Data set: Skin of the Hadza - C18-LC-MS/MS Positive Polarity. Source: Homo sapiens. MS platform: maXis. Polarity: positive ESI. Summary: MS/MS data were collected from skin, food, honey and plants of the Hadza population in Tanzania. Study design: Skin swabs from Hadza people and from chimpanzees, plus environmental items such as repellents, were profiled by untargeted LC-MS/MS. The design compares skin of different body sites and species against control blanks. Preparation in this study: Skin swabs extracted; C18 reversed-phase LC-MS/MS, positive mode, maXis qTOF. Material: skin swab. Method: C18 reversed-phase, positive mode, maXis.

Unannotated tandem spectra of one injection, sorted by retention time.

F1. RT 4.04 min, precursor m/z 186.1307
89.974:8; 90.902:7;
93.036:6; 95.086:10;
97.988:7; 99.061:13;
115.053:11; 126.931:10;
127.093:35; 128.104:8;
141.095:10; 143.990:6;
144.978:7; 145.105:33;
146.106:12; 149.971:6;
159.145:8; 159.974:8;
161.105:6; 162.020:8;
163.000:6; 163.115:100;
163.967:7; 164.117:18;
168.010:8; 181.018:7;
181.124:19; 186.131:40

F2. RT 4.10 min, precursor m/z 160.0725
100.072:13; 101.948:34;
109.105:39; 114.091:44;
115.996:12; 125.988:56;
128.020:36; 135.114:50;
137.986:42; 141.961:100;
141.976:91; 142.089:44;
143.920:30; 149.047:52

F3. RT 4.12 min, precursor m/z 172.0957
101.018:90; 114.104:82;
127.896:84; 130.961:28;
131.928:73; 132.002:61;
140.074:12; 141.854:19;
149.064:87; 150.016:98;
159.032:7; 162.015:94;
168.073:85; 172.094:100

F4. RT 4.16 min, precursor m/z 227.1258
84.956:20; 91.056:21;
97.103:12; 114.090:31;
123.077:18; 127.110:20;
134.953:14; 152.981:16;
153.089:12; 162.008:20;
163.146:13; 167.041:16;
173.085:22; 173.137:18;
180.142:22; 180.177:18;
181.165:14; 184.983:14;
185.990:23; 186.112:17;
186.999:19; 198.179:28;
202.068:24; 204.094:14;
206.096:18; 209.165:13;
215.001:17; 227.125:100

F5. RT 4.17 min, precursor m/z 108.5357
80.886:100; 96.011:66;
97.026:80; 106.031:89

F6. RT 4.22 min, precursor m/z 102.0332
78.933:6; 79.016:31;
79.051:8; 88.022:100;
97.029:52

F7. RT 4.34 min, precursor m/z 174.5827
114.089:100; 126.106:16;
149.937:29; 151.069:48;
152.070:56; 158.101:23;
163.039:49; 163.078:60;
163.120:9; 164.079:68;
166.207:18; 172.082:60

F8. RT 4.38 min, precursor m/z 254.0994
87.046:20; 115.151:9;
116.996:24; 125.095:22;
146.086:17; 167.975:14;
171.941:17; 172.098:78;
194.069:16; 196.868:21;
197.085:20; 199.173:14;
212.011:12; 214.083:11;
214.119:100; 215.120:24;
217.166:10; 219.136:19;
220.121:17; 226.125:28;
232.014:18; 232.135:25;
235.159:12; 237.185:24;
239.152:15; 251.063:13;
252.072:10; 254.100:73

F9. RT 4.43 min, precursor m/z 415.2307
149.130:42; 153.094:56;
161.115:45; 171.104:52;
173.103:47; 188.061:46;
192.137:42; 209.117:51;
212.136:41; 225.110:56;
226.921:44; 227.065:46;
238.049:45; 247.084:42;
247.122:56; 293.046:46;
305.172:44; 329.222:43;
331.147:42; 358.111:41;
360.266:42; 366.082:62;
367.994:46; 376.209:47;
378.221:42; 380.242:44;
397.226:45; 415.231:100

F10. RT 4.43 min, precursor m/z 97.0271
96.082:100; 97.071:45;
97.514:50

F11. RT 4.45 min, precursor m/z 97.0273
96.008:88; 96.043:83;
96.992:100; 97.028:47

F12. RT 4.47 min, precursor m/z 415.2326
97.105:75; 123.044:62;
123.077:69; 125.057:73;
125.092:100; 143.108:70;
148.112:60; 153.104:68;
167.149:82; 173.082:73;
175.115:71; 182.079:81;
209.083:62; 209.118:92;
223.170:65; 246.114:68;
249.145:73; 260.183:62;
277.192:84; 284.053:61;
292.989:65; 299.194:66;
312.679:74; 314.210:82;
315.117:66; 333.163:62;
338.135:68; 364.233:65

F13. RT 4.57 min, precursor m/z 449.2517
96.089:70; 110.069:65;
114.090:52; 134.097:79;
159.121:63; 161.131:56;
177.089:56; 191.101:67;
195.888:57; 224.145:71;
232.139:63; 277.070:75;
280.220:79; 283.166:57;
299.081:75; 305.170:64;
320.078:58; 332.072:69;
337.203:59; 338.113:59;
351.223:77; 376.068:59;
383.188:55; 393.279:64;
395.308:58; 411.294:59;
429.296:58; 447.264:100

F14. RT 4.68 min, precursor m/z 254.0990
89.058:47; 95.083:47;
109.101:32; 125.097:47;
135.045:43; 136.939:39;
156.098:36; 156.926:43;
172.099:47; 173.103:23;
195.101:59; 196.207:45;
206.121:34; 210.160:29;
214.122:52; 219.222:37;
230.944:58; 232.030:20;
236.111:53; 239.100:47;
239.155:100; 252.202:31;
254.098:66

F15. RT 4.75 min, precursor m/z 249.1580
86.105:26; 109.097:23;
122.054:36; 126.098:13;
136.073:100; 137.005:25;
137.072:27; 146.087:17;
154.083:31; 165.145:34;
172.095:23; 175.092:22;
176.114:25; 177.073:25;
180.994:16; 185.976:25;
189.044:16; 189.066:16;
190.096:33; 191.078:16;
199.075:7; 200.030:32;
215.021:19; 220.142:18;
225.956:24; 230.099:18;
231.957:22; 232.809:14

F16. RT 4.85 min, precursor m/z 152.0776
89.063:12; 99.034:56;
110.073:42; 111.058:46;
112.005:28; 113.962:45;
116.996:38; 129.064:100;
132.149:18; 133.063:31;
138.065:48; 139.015:25;
139.999:54; 141.072:61;
143.096:28; 150.080:50;
152.080:50

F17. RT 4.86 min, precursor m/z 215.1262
83.972:5; 97.992:50;
105.053:100; 123.064:61;
131.932:44; 133.963:24;
139.987:37; 172.961:30;
179.142:56; 179.185:30;
185.115:27; 197.161:35;
198.091:34; 202.116:65

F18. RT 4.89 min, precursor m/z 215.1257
81.031:69; 105.067:15;
106.054:74; 115.073:44;
131.009:79; 136.916:34;
144.001:30; 151.015:6;
162.007:32; 162.892:55;
169.991:100; 170.035:71;
170.186:67; 172.951:59;
178.985:64; 186.109:65;
187.125:71; 192.998:40;
203.847:25; 204.253:35

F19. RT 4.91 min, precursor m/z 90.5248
79.018:71; 87.742:11;
88.024:100; 88.346:7;
90.524:38

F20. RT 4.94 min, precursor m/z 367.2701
83.080:29; 109.064:30;
111.092:29; 126.135:35;
135.045:28; 147.117:34;
173.129:33; 184.118:28;
195.940:28; 207.136:31;
229.195:33; 235.068:28;
250.119:31; 254.098:100;
266.156:31; 285.146:39;
288.034:33; 288.122:35;
297.213:36; 310.892:28;
311.194:29; 328.202:35;
333.221:30; 337.919:49;
347.147:30; 364.149:32;
365.235:29; 367.266:35

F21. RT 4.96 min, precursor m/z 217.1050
87.045:31; 158.089:30;
159.080:17; 174.936:18;
174.986:4; 175.036:25;
177.107:28; 181.160:17;
192.996:9; 215.001:6;
215.065:17; 217.104:100

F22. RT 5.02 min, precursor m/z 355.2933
80.051:18; 97.114:15;
114.093:17; 147.114:21;
151.105:15; 164.081:17;
172.097:19; 174.923:18;
177.094:14; 177.115:17;
224.174:17; 245.097:18;
254.254:19; 264.109:20;
277.119:15; 293.192:15;
301.077:20; 303.231:20;
303.262:14; 315.130:14;
320.256:26; 331.308:15;
335.237:16; 337.284:19;
343.094:16; 353.190:16;
353.233:20; 355.293:100

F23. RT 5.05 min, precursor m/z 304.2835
95.085:12; 97.065:7;
97.990:7; 98.990:7;
107.049:7; 114.091:7;
137.065:8; 145.076:8;
164.114:8; 173.009:7;
187.898:7; 202.122:7;
221.110:9; 225.170:8;
245.032:6; 251.249:7;
261.933:8; 266.016:8;
267.194:6; 275.912:8;
286.184:9; 286.274:15;
287.208:7; 289.148:7;
289.236:7; 293.908:8;
298.170:6; 304.283:100

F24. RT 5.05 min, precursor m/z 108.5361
86.504:51; 98.025:47;
98.510:100; 99.706:49;
105.481:5

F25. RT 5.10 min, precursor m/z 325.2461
89.058:42; 93.070:43;
107.086:53; 109.098:53;
121.096:42; 123.115:46;
147.117:43; 149.135:97;
152.070:46; 171.115:42;
173.134:59; 175.026:47;
175.144:46; 177.131:65;
191.146:49; 194.099:43;
220.082:63; 229.197:89;
230.192:44; 247.207:100;
265.216:61; 281.178:47;
285.287:58; 295.208:60;
305.208:51; 307.235:49;
308.729:43; 317.181:52

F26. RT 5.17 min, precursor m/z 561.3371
119.089:24; 169.096:26;
205.104:23; 265.177:25;
268.112:22; 268.161:29;
271.132:25; 283.169:24;
284.130:23; 308.164:27;
311.152:28; 317.174:23;
319.160:26; 345.209:24;
353.199:24; 360.214:23;
365.213:28; 373.224:32;
386.198:29; 401.004:30;
424.440:24; 431.193:31;
446.263:26; 458.245:25;
497.349:28; 516.327:24;
522.080:23; 561.337:100

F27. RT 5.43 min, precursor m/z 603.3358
89.060:48; 98.102:38;
153.089:49; 156.108:48;
171.099:100; 177.110:40;
198.977:61; 227.136:92;
253.074:48; 254.084:48;
254.128:43; 260.218:44;
273.185:47; 305.024:42;
321.010:59; 327.900:46;
342.959:65; 347.907:44;
397.213:76; 418.237:52;
447.772:67; 448.774:49;
454.859:67; 477.128:48;
486.199:43; 498.188:41;
567.321:39; 568.339:47

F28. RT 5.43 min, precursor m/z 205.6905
113.093:42; 116.000:30;
126.974:42; 156.137:37;
161.027:40; 172.095:58;
179.952:4; 182.068:51;
184.180:100; 186.085:55;
186.804:4; 190.063:30;
191.053:25; 191.185:42;
198.190:42; 198.226:43

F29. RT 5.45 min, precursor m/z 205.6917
109.102:36; 122.131:21;
124.085:45; 125.095:39;
128.115:25; 136.933:36;
140.026:55; 141.995:35;
142.125:57; 144.993:40;
145.103:28; 147.038:26;
147.979:27; 150.089:4;
153.124:54; 184.192:100;
189.018:37; 196.105:4;
204.177:32

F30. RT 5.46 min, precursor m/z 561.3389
107.084:29; 120.090:26;
125.095:27; 135.073:29;
181.120:29; 190.093:29;
230.123:33; 245.124:28;
254.212:27; 267.163:27;
299.263:82; 341.203:29;
373.256:34; 388.257:34;
397.133:26; 437.243:29;
439.182:34; 455.226:29;
459.026:26; 500.260:27;
518.979:27; 519.509:34;
527.789:28; 538.324:27;
557.084:29; 559.136:32;
559.355:58; 561.339:100

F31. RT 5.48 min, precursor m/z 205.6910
95.865:26; 105.065:57;
108.086:72; 119.996:63;
120.111:99; 122.102:66;
128.102:60; 162.008:62;
163.942:65; 164.987:65;
182.015:68; 184.183:100;
188.070:50; 193.201:62;
195.073:79

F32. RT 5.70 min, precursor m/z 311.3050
97.101:42; 118.994:25;
121.096:25; 129.053:30;
131.000:30; 171.090:27;
189.135:30; 193.162:35;
199.047:25; 201.100:32;
207.139:28; 211.173:30;
212.072:26; 222.004:24;
227.122:25; 264.155:26;
268.200:19; 270.193:32;
275.193:19; 279.099:32;
281.749:25; 289.034:27;
289.068:30; 289.117:28;
293.208:26; 293.251:21;
294.211:31; 311.306:100

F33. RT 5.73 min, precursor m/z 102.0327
79.017:46; 88.022:100;
92.117:14; 97.032:16;
98.921:6; 100.031:31

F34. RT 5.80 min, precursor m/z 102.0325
79.016:94; 80.040:10;
84.954:16; 88.022:100;
97.006:19; 97.027:41;
100.034:22

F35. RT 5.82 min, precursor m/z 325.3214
95.091:72; 123.112:79;
142.170:70; 144.113:58;
166.130:61; 178.127:55;
182.100:45; 197.150:69;
203.101:49; 212.084:63;
221.187:91; 225.167:52;
253.093:88; 262.271:48;
265.187:45; 265.268:67;
279.145:60; 282.099:58;
287.747:90; 291.171:75;
293.121:45; 293.220:57;
294.123:43; 297.951:60;
307.222:48; 311.208:81;
318.713:100; 323.315:61

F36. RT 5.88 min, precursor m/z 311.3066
91.052:38; 115.041:41;
117.994:41; 125.130:38;
140.141:28; 148.127:51;
159.018:49; 167.175:38;
182.154:23; 185.134:34;
211.138:36; 212.235:52;
231.204:24; 248.897:25;
249.139:26; 262.120:62;
271.273:37; 275.206:34;
277.186:40; 289.037:29;
292.210:37; 293.212:32;
293.254:26; 294.212:35;
295.229:40; 305.184:27;
307.097:24; 311.303:100

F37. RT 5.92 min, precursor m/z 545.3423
90.955:22; 95.047:21;
123.117:24; 133.081:20;
166.807:21; 199.148:23;
227.208:24; 249.148:20;
258.163:21; 281.178:23;
359.219:24; 383.160:21;
395.256:21; 402.259:25;
403.201:28; 403.231:20;
411.200:22; 445.301:28;
483.306:20; 487.306:22;
496.458:24; 498.502:25;
499.244:20; 499.799:32;
503.210:20; 523.653:24;
540.302:23; 545.340:100

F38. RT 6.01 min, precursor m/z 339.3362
111.079:44; 154.122:53;
171.025:42; 182.157:45;
185.115:45; 206.082:51;
217.070:37; 231.171:35;
247.291:43; 247.870:47;
251.077:42; 255.093:43;
275.197:33; 279.179:28;
279.232:46; 291.263:29;
294.283:45; 301.327:57;
305.254:46; 306.157:55;
315.343:27; 319.228:54;
321.145:42; 323.233:45;
323.312:27; 329.050:32;
337.226:33; 339.337:100

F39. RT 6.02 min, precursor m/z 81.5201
79.012:100; 79.517:60

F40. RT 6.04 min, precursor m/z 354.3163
101.061:64; 102.052:43;
119.093:40; 132.092:55;
149.103:38; 159.115:48;
183.100:38; 185.135:43;
187.149:43; 193.117:53;
227.221:41; 234.130:41;
241.232:43; 245.227:48;
263.235:38; 280.309:43;
295.170:47; 296.164:60;
302.204:46; 309.055:40;
315.191:41; 323.687:54;
326.339:43; 331.162:38;
331.188:43; 346.710:48;
352.307:38; 354.313:100

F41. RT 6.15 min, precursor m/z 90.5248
79.014:28; 85.519:41;
87.949:36; 88.024:100;
88.524:54

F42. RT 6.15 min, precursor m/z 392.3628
91.054:28; 92.060:26;
111.115:23; 113.060:25;
130.053:20; 149.133:20;
150.130:24; 185.037:29;
187.152:25; 222.058:23;
238.105:26; 263.200:23;
273.179:31; 294.229:23;
306.300:25; 332.177:25;
339.222:26; 347.225:27;
348.360:24; 349.361:93;
353.208:24; 356.211:24;
357.187:31; 375.332:32;
382.717:28; 390.300:24;
390.795:29; 392.362:100

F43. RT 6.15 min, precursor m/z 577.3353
97.060:30; 155.974:27;
165.084:28; 173.093:26;
179.103:27; 217.082:25;
233.161:27; 239.118:32;
249.142:25; 252.904:29;
259.123:30; 269.178:25;
275.161:25; 290.185:26;
293.214:37; 305.208:29;
309.160:26; 325.177:24;
343.239:24; 347.228:33;
403.229:24; 491.122:26;
506.119:39; 517.810:24;
529.388:33; 531.371:25;
535.246:25; 577.331:100

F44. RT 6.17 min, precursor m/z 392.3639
143.081:30; 147.114:24;
151.093:14; 164.138:21;
171.118:14; 209.213:14;
227.188:16; 237.112:14;
250.088:15; 250.226:17;
251.161:13; 252.123:15;
275.154:13; 311.232:16;
323.233:15; 348.293:14;
349.358:15; 350.357:16;
352.323:14; 352.715:20;
364.677:18; 367.206:15;
371.233:19; 372.663:23;
377.325:14; 390.264:18;
390.327:13; 392.362:100

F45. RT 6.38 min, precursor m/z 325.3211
91.052:12; 98.991:11;
107.082:11; 135.110:15;
151.113:14; 153.087:12;
155.064:17; 157.103:11;
163.148:16; 169.181:10;
171.014:13; 197.108:22;
198.960:11; 209.193:19;
218.093:10; 247.203:11;
265.255:12; 277.245:11;
279.089:11; 281.249:14;
282.166:16; 282.310:12;
293.138:15; 302.719:13;
309.240:18; 309.292:17;
323.236:16; 325.321:100

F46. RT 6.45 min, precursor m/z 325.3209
91.048:16; 92.024:13;
95.081:16; 99.115:25;
101.071:13; 123.112:19;
139.107:24; 149.033:14;
155.086:14; 179.185:13;
185.023:22; 237.225:17;
245.220:27; 246.232:17;
250.084:18; 259.058:17;
269.161:15; 269.213:14;
275.150:14; 278.110:14;
283.022:13; 285.277:29;
292.189:17; 305.955:12;
306.285:22; 308.268:12;
309.292:15; 325.322:100

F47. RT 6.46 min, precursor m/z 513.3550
81.068:12; 99.042:11;
109.100:15; 145.105:12;
154.094:15; 159.088:12;
200.117:13; 207.090:11;
212.093:11; 231.140:12;
232.126:17; 252.198:13;
259.173:14; 261.171:12;
263.161:12; 287.258:15;
301.144:12; 335.187:11;
371.252:10; 401.163:11;
427.230:12; 429.094:15;
455.320:12; 480.281:13;
492.228:12; 493.371:18;
511.330:32; 513.352:100

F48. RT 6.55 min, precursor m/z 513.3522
103.069:12; 116.073:11;
119.084:12; 166.102:11;
172.095:12; 215.010:12;
217.120:11; 231.134:12;
240.088:12; 257.203:11;
263.261:14; 290.151:12;
309.177:13; 319.189:11;
335.187:16; 361.234:13;
389.149:13; 401.295:16;
411.284:19; 426.114:15;
439.277:14; 451.998:11;
483.813:17; 499.350:12;
506.866:11; 511.339:27;
511.374:14; 513.353:100

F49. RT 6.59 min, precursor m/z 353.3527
91.048:28; 93.076:30;
97.046:32; 111.115:32;
114.087:32; 135.114:38;
147.080:30; 160.122:28;
199.182:33; 211.123:41;
219.166:32; 230.140:55;
233.230:31; 235.238:31;
240.087:39; 241.040:35;
243.178:29; 245.228:30;
292.223:40; 314.298:40;
331.137:31; 331.300:53;
333.298:28; 349.302:36;
351.297:33; 351.346:36;
351.737:39; 353.350:100

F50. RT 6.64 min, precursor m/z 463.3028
99.041:14; 119.094:18;
124.068:12; 127.071:17;
129.055:12; 150.101:15;
150.130:12; 155.064:12;
161.068:16; 161.090:15;
177.160:14; 217.100:18;
219.140:13; 253.220:13;
255.173:16; 259.158:12;
271.165:13; 300.975:12;
308.206:13; 341.187:14;
362.237:18; 397.164:14;
437.184:12; 443.344:15;
445.353:12; 445.382:18;
446.329:15; 463.300:100

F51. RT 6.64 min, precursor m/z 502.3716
89.056:72; 92.900:83;
123.115:63; 133.084:66;
143.103:62; 163.110:69;
166.097:63; 167.049:78;
177.110:61; 201.126:62;
203.093:61; 225.024:73;
231.168:71; 242.262:63;
246.167:72; 247.204:100;
284.084:65; 324.281:65;
342.308:68; 357.312:61;
359.210:71; 409.272:79;
417.076:77; 476.304:74;
483.311:78; 485.337:80;
499.379:68; 500.330:71
